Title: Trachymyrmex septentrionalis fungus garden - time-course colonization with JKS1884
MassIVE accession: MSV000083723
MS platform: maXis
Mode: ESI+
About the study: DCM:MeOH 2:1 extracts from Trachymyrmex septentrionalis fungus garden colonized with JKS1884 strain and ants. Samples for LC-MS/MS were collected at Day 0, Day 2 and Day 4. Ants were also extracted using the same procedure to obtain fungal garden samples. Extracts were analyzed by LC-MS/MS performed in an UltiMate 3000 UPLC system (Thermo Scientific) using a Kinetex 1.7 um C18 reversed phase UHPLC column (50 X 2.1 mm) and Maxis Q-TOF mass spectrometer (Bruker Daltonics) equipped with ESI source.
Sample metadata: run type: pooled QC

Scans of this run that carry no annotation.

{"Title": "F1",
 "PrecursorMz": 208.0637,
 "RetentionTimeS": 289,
 "msms": [[184.1125, 100], [196.5545, 45], [164.0939, 19], [169.5372, 18], [205.0161, 14]]}

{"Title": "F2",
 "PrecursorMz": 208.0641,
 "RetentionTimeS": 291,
 "msms": [[184.1172, 100], [173.1398, 54], [148.0901, 42]]}

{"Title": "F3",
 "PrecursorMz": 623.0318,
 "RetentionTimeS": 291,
 "msms": [[623.0318, 100], [540.0055, 97], [477.9889, 40], [558.0172, 31], [475.9936, 22], [393.9691, 21], [455.9867, 18], [415.9714, 15], [331.9536, 12], [413.9777, 12], [541.0102, 11], [322.1041, 8], [351.9583, 8], [289.9433, 6]]}

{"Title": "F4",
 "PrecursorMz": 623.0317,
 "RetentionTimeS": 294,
 "msms": [[540.0061, 100], [623.0324, 96], [477.9884, 36], [558.0159, 26], [393.9709, 19], [475.9932, 19], [455.9875, 17], [415.9713, 13], [413.9756, 13], [541.0092, 13], [331.9534, 12], [351.9602, 8], [290.9278, 7], [457.9837, 6]]}

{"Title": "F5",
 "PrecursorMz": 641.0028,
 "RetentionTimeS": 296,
 "msms": [[602.0249, 100], [603.0306, 21], [252.9004, 15], [375.1710, 11], [453.9799, 11], [471.2037, 11], [397.2231, 11], [389.0626, 10], [482.9239, 10], [560.5001, 10], [599.0673, 10]]}

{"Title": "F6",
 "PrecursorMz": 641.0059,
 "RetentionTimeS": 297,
 "msms": [[602.0186, 100], [641.0074, 19], [582.0093, 15], [304.0676, 14], [285.0643, 13], [464.0453, 11], [337.2063, 10], [601.9249, 10], [194.9634, 9], [375.1833, 9], [329.0184, 9], [603.0179, 9], [131.9839, 8], [287.1554, 8]]}

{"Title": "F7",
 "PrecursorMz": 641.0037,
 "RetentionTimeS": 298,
 "msms": [[602.0244, 100], [603.0260, 28], [314.8195, 14], [541.0248, 14], [579.0544, 14], [269.1889, 12], [557.0875, 12], [429.1487, 11], [378.8387, 11], [486.2185, 11], [627.3929, 10], [481.0877, 10], [582.0269, 10], [177.0429, 9]]}

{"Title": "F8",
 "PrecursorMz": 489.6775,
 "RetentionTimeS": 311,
 "msms": [[342.1171, 100], [333.1115, 41], [328.1016, 29], [489.6771, 15], [343.1198, 10], [314.0859, 9], [319.0966, 9], [268.0970, 8], [334.1109, 4]]}

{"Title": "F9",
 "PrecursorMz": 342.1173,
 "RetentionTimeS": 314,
 "msms": [[268.0960, 100], [269.0989, 30], [316.0846, 20], [286.1115, 20], [334.0976, 18], [287.1083, 18], [340.1315, 12], [333.1165, 11], [339.1295, 9], [305.0729, 9], [236.0872, 8], [129.1069, 7], [316.0377, 6], [319.7119, 6]]}

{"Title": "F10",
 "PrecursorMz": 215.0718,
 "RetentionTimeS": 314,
 "msms": [[212.1113, 100], [184.1123, 50], [172.0351, 19], [190.0568, 18], [128.0666, 14], [159.1118, 14], [162.0949, 14], [116.9771, 13], [175.0975, 13], [141.0646, 13]]}

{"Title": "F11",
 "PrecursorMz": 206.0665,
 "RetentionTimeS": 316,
 "msms": [[184.1086, 100], [104.0176, 82], [113.0466, 68], [181.0871, 67], [192.8986, 62], [123.0882, 59], [197.0826, 58], [141.0702, 56], [144.0820, 56], [124.0916, 55], [136.0826, 55], [135.0996, 53], [203.0685, 52]]}

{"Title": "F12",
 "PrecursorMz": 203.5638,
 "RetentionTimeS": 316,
 "msms": [[168.0919, 100], [158.0780, 85], [116.9792, 82], [159.0209, 80], [169.0909, 73], [142.0801, 72], [184.1103, 72], [132.9713, 71], [127.0851, 70], [196.0092, 64], [121.0239, 61]]}
